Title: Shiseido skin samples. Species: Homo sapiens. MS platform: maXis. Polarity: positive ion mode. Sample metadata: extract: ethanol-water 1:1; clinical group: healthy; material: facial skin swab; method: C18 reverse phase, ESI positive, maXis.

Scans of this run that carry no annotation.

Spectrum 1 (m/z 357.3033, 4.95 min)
109.102 8; 123.116 15; 145.053 16; 153.091 16; 196.038 13; 234.953 17; 242.139 16; 247.882 17; 254.214 13; 254.246 100; 255.247 35; 281.115 26; 285.349 26; 302.869 24; 308.214 13; 311.951 17; 343.200 13; 343.230 17; 355.257 15

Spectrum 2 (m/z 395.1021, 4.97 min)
159.113 7; 177.020 7; 214.920 10; 219.165 8; 233.071 9; 242.153 7; 265.084 11; 266.955 11; 267.128 14; 271.118 6; 277.085 9; 294.311 12; 324.183 12; 325.256 8; 349.884 9; 362.801 9; 365.063 100; 367.070 8; 367.119 6; 368.905 8; 380.090 10; 393.180 8

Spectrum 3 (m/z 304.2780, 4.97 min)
101.041 6; 109.102 9; 124.986 7; 179.175 8; 205.071 11; 216.931 8; 225.062 11; 234.024 6; 250.260 14; 257.154 6; 260.128 12; 266.730 6; 268.261 33; 269.262 15; 286.274 100; 288.276 9; 288.889 5; 302.264 6

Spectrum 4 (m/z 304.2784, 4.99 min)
107.068 1; 109.103 2; 193.211 1; 211.071 2; 224.127 2; 224.237 1; 231.888 3; 233.233 3; 239.250 1; 250.256 2; 256.262 5; 257.266 3; 263.071 1; 268.261 23; 268.294 2; 269.265 4; 278.952 2; 286.272 12; 296.961 3; 299.100 2; 300.783 1; 304.283 100

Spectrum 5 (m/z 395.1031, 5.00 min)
101.056 11; 147.036 17; 154.092 14; 198.091 11; 216.126 14; 237.137 19; 272.891 12; 296.884 14; 299.782 13; 324.189 12; 324.694 14; 333.329 9; 347.188 10; 352.042 11; 365.064 33; 366.064 25; 374.881 13; 377.157 10; 378.244 10; 393.199 17; 393.252 16; 395.107 100

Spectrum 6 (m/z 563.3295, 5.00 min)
103.059 74; 129.092 98; 229.072 74; 278.181 86; 296.222 70; 311.172 85; 313.087 64; 320.140 77; 357.116 77; 365.237 96; 372.322 91; 377.233 70; 380.388 100; 407.238 76; 414.887 71; 428.857 95; 439.851 62; 445.265 64; 464.268 67; 475.333 65; 556.830 73; 561.336 78

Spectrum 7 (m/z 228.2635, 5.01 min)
228.267 100

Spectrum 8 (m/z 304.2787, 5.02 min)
172.080 7; 215.022 6; 222.928 8; 223.054 6; 224.236 7; 229.057 5; 238.125 6; 250.250 7; 251.906 7; 256.265 6; 259.271 4; 260.852 3; 268.262 21; 269.267 9; 286.281 8; 300.882 7; 304.283 100

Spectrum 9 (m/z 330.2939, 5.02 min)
109.098 18; 192.099 24; 217.156 11; 228.234 16; 234.135 12; 254.066 11; 264.268 23; 276.268 22; 286.080 15; 294.276 100; 294.920 12; 295.125 12; 295.289 14; 295.321 12; 297.894 17; 305.047 11; 306.150 15; 311.183 13; 312.286 17; 313.125 14; 313.198 15; 328.366 11

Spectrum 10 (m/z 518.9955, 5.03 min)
87.045 30; 103.075 100; 117.089 56; 131.068 18; 133.087 59; 147.100 53; 174.075 14; 177.110 32; 191.128 35; 205.144 25; 266.224 14; 297.194 14; 311.207 14; 315.178 19; 355.234 16; 386.226 19; 411.247 15; 472.576 15; 496.945 17; 503.100 18; 507.496 74; 517.289 20

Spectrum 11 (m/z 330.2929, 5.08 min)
80.062 4; 95.080 4; 111.115 4; 119.081 4; 133.100 4; 157.081 4; 180.039 5; 212.214 6; 230.883 5; 264.272 6; 265.271 12; 273.164 4; 274.255 6; 276.207 4; 285.171 5; 292.260 5; 293.266 8; 294.277 100; 295.279 22; 299.886 4; 312.287 40; 313.287 10

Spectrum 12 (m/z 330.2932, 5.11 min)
112.118 5; 141.064 5; 210.219 8; 211.205 8; 212.203 5; 227.975 6; 231.925 5; 251.901 6; 263.890 8; 264.271 10; 265.274 7; 267.924 6; 274.250 9; 276.273 7; 277.247 8; 282.269 5; 283.900 9; 293.270 5; 294.278 100; 295.281 21; 312.287 30; 313.116 6

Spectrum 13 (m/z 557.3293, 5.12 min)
103.075 95; 117.088 41; 131.105 98; 133.083 89; 147.098 100; 158.092 47; 173.097 36; 199.111 40; 224.141 63; 275.170 37; 371.212 39; 385.243 37; 391.230 46; 400.313 55; 407.219 40; 458.144 51; 522.581 37; 542.793 39; 554.323 47; 554.847 87; 555.330 67; 555.374 41

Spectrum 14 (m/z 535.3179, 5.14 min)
129.090 12; 131.065 9; 191.124 10; 192.139 13; 207.063 9; 240.135 10; 254.862 9; 260.164 13; 288.126 10; 309.186 8; 311.223 9; 319.695 10; 351.786 8; 359.860 12; 409.862 9; 482.262 9; 491.303 9; 494.961 11; 507.914 10; 532.889 11; 533.349 18; 535.325 100

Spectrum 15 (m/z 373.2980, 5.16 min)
109.102 7; 190.111 6; 202.089 8; 217.055 6; 233.065 6; 237.121 8; 254.250 100; 255.256 16; 257.156 5; 291.101 8; 302.831 4; 313.208 8; 335.870 9; 347.028 8; 353.204 6; 371.248 5; 371.307 8

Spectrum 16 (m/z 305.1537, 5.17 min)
91.055 55; 206.111 39; 248.943 58; 249.066 50; 254.116 44; 258.112 49; 259.107 47; 261.038 55; 267.937 53; 283.155 63; 286.284 58; 286.877 55; 286.935 51; 287.281 9; 303.190 100

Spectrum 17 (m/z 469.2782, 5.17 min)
140.102 62; 195.124 64; 202.115 63; 209.122 80; 210.105 80; 224.132 87; 225.137 65; 227.081 74; 246.141 80; 274.116 66; 289.097 64; 291.183 71; 340.886 77; 368.884 84; 403.093 69; 431.950 64; 443.229 71; 448.311 69; 459.186 64; 466.775 69; 466.818 83; 467.293 100

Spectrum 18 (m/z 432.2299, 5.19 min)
107.085 11; 111.046 6; 119.085 100; 120.088 9; 121.094 7; 135.079 22; 136.085 6; 147.066 7; 147.115 7; 175.041 8; 233.070 7; 281.147 32; 283.156 7; 298.266 10; 300.109 15; 333.216 9; 354.141 6; 367.651 7; 415.212 67; 416.210 23; 417.218 7; 417.261 8

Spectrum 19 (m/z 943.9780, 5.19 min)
118.085 50; 158.005 79; 223.174 63; 231.128 61; 313.912 81; 367.149 77; 419.072 60; 430.138 55; 437.175 61; 529.377 78; 583.729 59; 609.384 58; 625.835 69; 643.755 69; 667.470 54; 698.998 51; 706.745 62; 740.438 58; 780.622 62; 834.470 65; 850.495 93; 904.799 100

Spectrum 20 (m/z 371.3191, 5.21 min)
268.262 100; 269.265 16

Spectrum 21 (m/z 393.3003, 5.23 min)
87.045 13; 91.051 11; 103.073 11; 126.053 61; 207.055 12; 262.202 9; 268.262 98; 269.271 32; 270.282 9; 272.879 10; 290.245 80; 291.156 9; 291.245 18; 312.233 8; 316.235 11; 320.168 10; 331.214 12; 335.304 100; 348.185 12; 370.756 9; 372.182 10; 391.215 16

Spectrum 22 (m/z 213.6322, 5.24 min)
98.974 73; 116.984 36; 157.031 46; 160.004 35; 177.000 38; 178.015 31; 178.034 41; 180.054 73; 182.119 40; 183.171 35; 191.119 100; 191.936 57; 195.112 30; 195.149 37; 196.050 60; 196.127 30; 201.027 56; 201.110 69; 202.128 40; 205.139 55; 211.135 45; 212.121 55

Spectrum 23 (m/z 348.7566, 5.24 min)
99.080 21; 150.049 68; 160.029 18; 185.138 20; 209.044 20; 214.143 35; 250.867 32; 265.106 35; 268.267 100; 269.269 81; 270.239 64; 271.888 24; 275.151 47; 296.192 19; 302.193 29; 310.235 60; 320.904 21; 321.128 19; 337.890 20; 342.236 19; 344.214 21; 346.198 26

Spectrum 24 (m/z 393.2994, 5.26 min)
123.118 41; 126.050 74; 133.060 40; 194.105 44; 201.101 43; 262.213 43; 268.266 43; 277.182 44; 290.245 90; 304.862 35; 317.901 49; 325.852 52; 329.103 36; 335.302 56; 336.305 100; 349.364 32; 363.169 42; 386.225 35; 386.365 35; 390.886 48; 391.183 34; 391.236 37

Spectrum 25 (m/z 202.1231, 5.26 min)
183.859 100

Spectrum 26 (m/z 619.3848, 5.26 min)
87.080 10; 101.061 10; 103.075 100; 104.078 11; 117.089 45; 131.106 14; 133.086 43; 147.101 73; 161.113 28; 177.111 16; 191.125 25; 194.119 9; 205.142 17; 231.138 11; 235.152 8; 253.151 7; 323.202 7; 329.189 8; 535.259 8; 571.377 7; 586.367 15; 617.354 12

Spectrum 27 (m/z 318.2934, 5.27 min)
109.065 14; 121.101 14; 137.130 11; 178.121 12; 184.141 13; 187.025 12; 191.940 12; 222.894 14; 236.854 13; 241.864 14; 258.109 11; 264.273 23; 268.081 12; 270.147 14; 270.277 16; 270.913 16; 282.281 62; 298.980 13; 300.284 100; 301.180 22; 308.383 16; 308.903 23

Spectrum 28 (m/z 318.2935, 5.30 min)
158.041 27; 195.064 10; 203.061 11; 222.887 21; 225.098 24; 241.944 22; 245.073 13; 249.109 14; 250.149 18; 252.265 20; 263.100 9; 263.146 25; 270.270 15; 281.902 13; 290.891 16; 290.960 11; 299.051 14; 300.294 23; 301.295 11; 309.903 14; 316.319 8; 318.297 100

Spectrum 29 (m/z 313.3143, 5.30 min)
107.089 4; 141.095 5; 149.055 5; 173.127 4; 189.055 4; 223.154 4; 239.864 6; 245.900 4; 247.060 4; 251.941 5; 253.908 7; 257.865 5; 268.263 100; 269.264 7; 278.222 6; 294.216 3; 301.011 5; 304.132 6; 305.121 5; 308.909 6; 311.187 5

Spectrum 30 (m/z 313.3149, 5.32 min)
97.063 7; 129.066 7; 149.058 7; 159.031 7; 165.047 4; 178.015 5; 223.067 7; 229.113 7; 238.082 11; 243.131 7; 255.934 10; 259.896 10; 262.922 8; 265.220 5; 268.261 100; 269.267 38; 282.904 7; 301.113 4; 302.114 7

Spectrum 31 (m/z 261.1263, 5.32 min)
169.883 6; 194.916 11; 236.121 11; 242.915 9; 243.204 9; 244.944 7; 251.052 4; 252.160 7; 261.129 100

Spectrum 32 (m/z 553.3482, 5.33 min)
89.062 58; 101.059 37; 103.075 100; 117.092 63; 131.108 32; 133.085 93; 145.085 39; 147.100 86; 161.116 37; 177.110 78; 191.126 82; 193.144 35; 227.127 28; 260.151 29; 310.232 29; 345.203 28; 351.129 30; 385.282 30; 505.281 32; 535.311 30; 550.341 48; 551.304 47

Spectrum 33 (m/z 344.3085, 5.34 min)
133.070 3; 151.098 3; 269.263 10; 276.273 5; 278.282 19; 279.284 8; 289.269 4; 290.280 3; 291.260 5; 292.271 6; 306.275 5; 307.285 4; 308.292 100; 309.296 25; 326.305 35; 327.322 8; 344.314 24

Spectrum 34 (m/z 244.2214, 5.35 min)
133.019 19; 133.098 17; 135.121 25; 178.982 23; 227.196 45; 244.223 100

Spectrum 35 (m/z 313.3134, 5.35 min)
108.041 12; 149.056 8; 155.182 16; 169.023 11; 173.120 7; 194.198 8; 240.229 3; 245.069 11; 260.080 6; 268.263 100; 269.123 11; 269.265 25; 269.290 14; 274.146 6; 277.214 11; 279.159 8; 290.897 11; 294.888 10; 294.923 6; 299.908 12

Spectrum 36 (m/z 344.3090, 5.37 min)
95.083 3; 225.224 4; 240.233 4; 242.249 5; 269.267 5; 276.269 4; 278.279 15; 288.265 5; 306.276 9; 307.278 4; 308.293 100; 309.295 28; 326.304 22; 327.305 13; 342.354 6; 344.314 29

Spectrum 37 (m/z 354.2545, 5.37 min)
103.076 64; 123.117 91; 148.045 58; 153.053 70; 163.050 55; 188.985 86; 201.069 61; 206.084 100; 216.080 74; 227.855 91; 231.134 72; 232.210 58; 256.844 76; 257.866 94; 261.188 54; 290.896 55; 308.017 58; 316.939 64; 319.107 86; 337.101 80; 345.151 61; 351.154 53

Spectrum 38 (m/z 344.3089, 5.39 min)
97.103 12; 190.954 8; 194.906 8; 226.216 6; 227.184 13; 229.115 10; 246.946 9; 255.881 8; 269.195 7; 269.265 11; 272.863 6; 277.266 8; 278.278 14; 288.261 7; 306.275 10; 307.287 11; 308.291 100; 309.303 15; 321.134 5; 324.981 14; 326.164 6; 326.303 19

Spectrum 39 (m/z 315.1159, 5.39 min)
105.034 13; 149.059 100; 150.062 11; 255.230 4; 268.260 7; 313.319 4

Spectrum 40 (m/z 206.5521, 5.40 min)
105.033 100; 195.050 16; 197.010 23

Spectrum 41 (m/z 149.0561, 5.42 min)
105.033 27; 149.059 100

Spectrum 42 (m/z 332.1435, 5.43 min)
93.072 13; 123.113 18; 149.059 100; 159.083 13; 168.087 13; 232.929 24; 268.261 15; 273.154 13; 278.288 18; 288.194 13; 296.290 14; 314.305 9; 315.326 21; 329.904 7; 330.311 10; 330.334 11

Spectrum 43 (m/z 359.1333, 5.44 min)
136.922 10; 136.947 5; 147.066 4; 154.931 6; 157.003 4; 172.943 26; 190.953 57; 192.873 6; 208.962 13; 302.150 6; 305.104 13; 308.267 5; 323.119 16; 323.205 9; 324.119 6; 341.130 100; 341.215 6; 341.401 7; 342.129 13; 343.123 11; 343.151 5; 356.222 6

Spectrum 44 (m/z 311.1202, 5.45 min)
99.082 9; 142.945 5; 202.112 7; 229.069 6; 245.883 10; 268.264 6; 277.112 6; 299.903 9; 311.124 100

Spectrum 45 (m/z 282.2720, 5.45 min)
139.115 59; 220.877 100; 227.139 59; 252.263 74; 263.906 99; 264.269 44; 264.882 73; 265.259 83; 266.287 50; 266.914 50

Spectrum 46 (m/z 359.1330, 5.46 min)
136.927 6; 154.929 11; 172.940 18; 172.963 6; 190.952 37; 208.957 12; 228.911 6; 230.988 5; 261.168 6; 280.925 9; 293.868 5; 305.113 19; 323.119 15; 324.122 7; 325.124 5; 341.128 88; 341.293 6; 342.129 26; 343.126 8; 343.156 5; 343.193 7; 359.138 100

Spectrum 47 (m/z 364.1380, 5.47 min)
95.083 29; 99.003 26; 173.095 22; 196.967 18; 202.107 56; 208.958 21; 212.075 20; 220.015 20; 231.980 27; 241.041 17; 246.910 15; 254.945 16; 280.871 16; 306.905 20; 333.651 18; 336.886 20; 340.856 18; 341.147 40; 345.878 19; 359.140 100; 360.126 17; 362.228 23

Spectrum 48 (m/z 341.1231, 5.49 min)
101.064 26; 136.921 50; 154.932 19; 172.939 34; 189.163 20; 190.954 28; 194.194 28; 211.151 28; 240.241 39; 257.860 21; 265.106 18; 268.263 100; 269.268 29; 280.931 35; 281.111 22; 282.283 18; 298.230 24; 320.894 38; 322.940 26; 322.984 25; 325.253 25; 339.247 61

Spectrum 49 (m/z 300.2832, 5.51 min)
83.047 8; 97.099 7; 104.072 23; 133.078 6; 149.080 12; 177.111 4; 189.032 7; 191.030 10; 210.035 11; 219.105 10; 252.262 12; 263.229 5; 263.923 5; 264.261 9; 282.276 100; 283.176 8; 283.282 32; 284.176 6; 284.309 14; 290.154 4; 293.058 6; 298.315 9

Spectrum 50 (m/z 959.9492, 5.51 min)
290.928 67; 305.132 54; 426.212 94; 431.133 52; 464.168 83; 472.255 65; 501.298 60; 505.227 100; 526.762 65; 658.234 93; 658.963 71; 662.717 65; 719.461 53; 723.255 89; 751.686 81; 845.213 79; 866.558 67; 886.342 65; 895.435 57; 912.163 71; 921.184 97; 930.615 84

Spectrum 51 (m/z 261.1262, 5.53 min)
87.045 100; 181.048 97; 189.042 69; 243.207 45

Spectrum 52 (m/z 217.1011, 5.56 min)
157.083 10; 195.053 12; 217.104 100

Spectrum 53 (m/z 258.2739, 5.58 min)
181.162 8; 203.173 7; 240.150 6; 240.272 14; 241.142 5; 241.270 5; 258.277 100

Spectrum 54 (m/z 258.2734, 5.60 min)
133.059 39; 133.091 41; 158.071 63; 168.072 32; 169.194 22; 185.904 59; 199.103 36; 217.137 18; 221.090 42; 226.949 26; 238.989 23; 240.269 100; 241.285 58; 245.140 70; 248.923 39; 256.301 65

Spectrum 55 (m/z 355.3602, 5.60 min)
157.089 7; 182.991 5; 274.893 4; 282.278 100; 283.297 7; 324.663 6; 333.165 6; 334.144 5; 335.265 5; 337.219 9; 338.308 6; 353.190 6; 353.236 6

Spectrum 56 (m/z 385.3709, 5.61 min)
98.063 9; 148.118 10; 152.917 9; 199.022 9; 233.081 15; 256.724 4; 265.020 5; 269.267 7; 295.275 8; 312.289 100; 312.336 8; 313.292 13; 322.287 5; 339.202 7; 350.880 10; 368.270 6; 368.874 11; 376.851 5; 383.831 8

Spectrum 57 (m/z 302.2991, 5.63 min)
93.069 43; 177.160 33; 211.963 38; 212.230 61; 215.869 37; 227.053 33; 254.280 15; 265.141 28; 272.057 43; 276.964 46; 284.181 32; 284.290 100; 285.292 31; 286.294 26; 288.162 40; 300.246 29; 300.292 29

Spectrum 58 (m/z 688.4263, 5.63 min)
89.059 5; 103.074 7; 117.090 8; 121.086 5; 131.106 5; 133.087 7; 161.114 19; 165.095 4; 175.135 6; 260.158 5; 372.114 6; 393.658 5; 431.263 5; 511.325 5; 585.798 5; 603.338 5; 651.451 4; 685.360 4; 685.419 5; 685.953 16; 686.451 14; 688.432 100

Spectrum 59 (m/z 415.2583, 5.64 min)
143.103 56; 159.114 51; 215.093 64; 234.122 49; 246.141 42; 246.894 40; 254.877 54; 274.163 46; 285.154 68; 287.109 40; 312.874 60; 314.846 39; 350.150 42; 353.831 68; 357.051 76; 360.342 54; 367.139 72; 377.895 40; 381.268 59; 382.949 100; 387.211 53; 391.702 52

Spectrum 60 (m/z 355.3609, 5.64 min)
98.973 9; 169.100 7; 193.096 5; 233.152 9; 237.127 7; 245.234 6; 251.909 6; 254.873 7; 268.893 9; 270.959 6; 271.935 6; 282.279 100; 283.282 20; 285.097 6; 293.029 9; 297.243 7; 300.867 8; 322.317 6; 331.219 11; 336.187 6; 336.243 7; 338.161 10
